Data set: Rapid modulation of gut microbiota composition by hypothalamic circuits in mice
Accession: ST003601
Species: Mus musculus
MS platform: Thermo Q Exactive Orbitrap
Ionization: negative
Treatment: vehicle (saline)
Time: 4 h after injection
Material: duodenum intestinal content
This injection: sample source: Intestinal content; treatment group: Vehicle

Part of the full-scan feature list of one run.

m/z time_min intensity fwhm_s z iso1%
273.075 32.05 2.7e4 26 - -
156.032 32.05 2.2e4 29 - -
400.279 32.05 2.1e4 26 - -
82.972 32.10 5.0e5 61 - -
92.011 32.10 4.5e4 52 - -
204.974 32.10 4.5e4 35 - -
132.866 32.10 3.2e4 32 - -
115.041 32.10 2.3e4 26 - -
347.861 32.10 2.2e4 61 - -
128.931 32.10 1.6e4 29 - -
183.005 32.15 1.4e5 55 - -
304.236 32.15 3.4e4 16 - -
200.932 32.15 2.8e4 65 - -
119.026 32.15 2.3e4 23 - -
289.068 32.15 2.2e4 19 - -
173.057 32.15 2.2e4 23 - -
61.990 32.21 6.5e4 32 - -
279.961 32.21 2.7e4 58 - -
206.022 32.21 2.5e4 52 - -
255.087 32.21 2.4e4 29 - -
204.042 32.21 2.3e4 29 - -
90.010 32.21 2.0e4 29 - -
182.960 32.26 2.7e4 16 - -
137.906 32.26 2.2e4 48 - -
181.900 32.26 1.9e4 19 - -
124.009 32.26 1.6e4 23 - -
124.985 32.32 6.9e5 81 - -
137.000 32.32 6.0e4 16 - -
263.891 32.32 2.6e4 19 - -
162.057 32.32 2.0e4 23 - -
66.010 32.37 4.3e5 39 - -
149.989 32.37 4.4e4 32 - -
213.911 32.37 3.7e4 52 - -
190.019 32.37 2.4e4 19 - -
266.151 32.37 2.0e4 26 - -
136.036 32.37 1.7e4 36 - -
183.013 32.42 2.7e4 39 - -
172.099 32.48 2.6e4 19 - -
183.018 32.48 2.3e4 52 - -
216.877 32.58 2.7e4 36 - -
82.972 32.64 4.5e5 26 - -
158.058 32.64 1.8e4 39 - -
74.940 32.69 2.3e4 48 - -
